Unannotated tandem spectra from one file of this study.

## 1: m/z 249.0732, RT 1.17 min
165.016;1.000
249.073;0.653
188.926;0.161
170.915;0.104
218.126;0.039
218.146;0.037

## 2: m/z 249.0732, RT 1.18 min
165.016;1.000
249.073;0.646
188.926;0.346
170.915;0.181
218.126;0.078
218.147;0.057
146.076;0.052
186.930;0.050

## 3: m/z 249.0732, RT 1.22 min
188.925;1.000
170.915;0.335
219.990;0.213
155.891;0.192
104.931;0.176
165.015;0.156
59.912;0.134

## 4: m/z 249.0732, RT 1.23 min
188.925;1.000
165.016;0.723
170.916;0.607
249.075;0.249
218.140;0.229
170.955;0.149
107.903;0.148

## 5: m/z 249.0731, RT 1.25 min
173.902;1.000
219.980;0.591
188.925;0.460
155.891;0.309
186.954;0.295
74.931;0.260

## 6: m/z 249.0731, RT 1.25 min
188.926;1.000
170.916;0.563
165.016;0.228
218.127;0.198
249.073;0.172
186.926;0.155
79.021;0.127

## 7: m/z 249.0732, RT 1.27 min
188.925;1.000
170.916;0.295
219.978;0.213
82.715;0.139
58.640;0.131

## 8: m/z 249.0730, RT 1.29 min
170.915;1.000
188.926;0.948
219.989;0.310
119.912;0.207

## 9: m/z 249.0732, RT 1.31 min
188.926;1.000
170.916;0.807
219.978;0.212
83.932;0.160

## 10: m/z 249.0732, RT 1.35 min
188.924;1.000
170.916;0.673
218.134;0.430
67.908;0.145
158.889;0.131
82.903;0.126
144.941;0.126
119.020;0.117

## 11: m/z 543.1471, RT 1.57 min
147.044;1.000
214.971;0.736
304.249;0.156
261.981;0.078
68.900;0.065

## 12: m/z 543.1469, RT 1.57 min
147.044;1.000
219.984;0.226
166.160;0.175
87.948;0.152
142.123;0.151
174.936;0.151
285.226;0.148
437.095;0.147
72.970;0.135

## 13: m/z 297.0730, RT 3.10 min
219.975;1.000
223.886;0.784
147.891;0.697
210.259;0.632
57.935;0.524

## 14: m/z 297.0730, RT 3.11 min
297.073;1.000
241.013;0.226
219.980;0.086
217.241;0.083

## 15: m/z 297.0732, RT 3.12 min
219.982;1.000
68.449;0.508
253.751;0.478
71.531;0.414
67.781;0.402
62.889;0.389

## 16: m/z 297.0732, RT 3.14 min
286.065;1.000
137.937;0.924
166.926;0.918
148.881;0.905
217.198;0.898
166.015;0.893
90.938;0.861

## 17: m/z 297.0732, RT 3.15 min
297.074;1.000
173.861;0.194
187.902;0.186
169.218;0.186
66.046;0.163

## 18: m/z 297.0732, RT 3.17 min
297.074;1.000
217.213;0.060
241.011;0.045
217.234;0.040
130.051;0.026
141.816;0.023

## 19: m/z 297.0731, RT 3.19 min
297.073;1.000
217.218;0.101
241.011;0.050
264.255;0.036
210.115;0.031
117.943;0.031
146.188;0.029
141.843;0.029

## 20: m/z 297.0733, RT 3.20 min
297.074;1.000
219.985;0.696
260.817;0.542
116.874;0.493
172.948;0.486
246.165;0.459
192.801;0.447
201.035;0.427

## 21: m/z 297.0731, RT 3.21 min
194.944;1.000
219.988;0.998
114.942;0.767
51.959;0.666

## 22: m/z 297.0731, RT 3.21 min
297.073;1.000
217.228;0.196
241.012;0.062
225.057;0.051
167.143;0.049
217.206;0.046

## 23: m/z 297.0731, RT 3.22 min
297.073;1.000
226.006;0.566
192.911;0.516
109.880;0.494
157.887;0.484
124.062;0.458
99.044;0.451

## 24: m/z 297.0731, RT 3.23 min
219.980;1.000
66.042;0.467
80.948;0.456
104.933;0.454

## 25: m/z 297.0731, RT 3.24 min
297.072;1.000
217.217;0.256
248.139;0.059
207.247;0.056
58.976;0.054
130.919;0.053

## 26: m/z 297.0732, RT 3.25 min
219.982;1.000
74.371;0.753
65.747;0.697
96.078;0.667
69.757;0.644
131.496;0.640
228.223;0.628

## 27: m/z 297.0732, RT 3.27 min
297.074;1.000
110.789;0.614
87.011;0.591
216.880;0.587
79.524;0.570
82.279;0.513
51.705;0.501

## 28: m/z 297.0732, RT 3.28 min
297.073;1.000
217.228;0.326
187.461;0.088
98.821;0.080
104.737;0.079
75.130;0.076
87.297;0.076
159.759;0.072
76.016;0.067

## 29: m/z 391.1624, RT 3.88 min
241.133;1.000
187.087;0.360
391.160;0.319
335.102;0.306
219.987;0.283
80.058;0.215
79.085;0.202

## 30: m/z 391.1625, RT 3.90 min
187.086;1.000
219.982;0.598
55.055;0.500
226.177;0.432
110.076;0.414
149.023;0.406
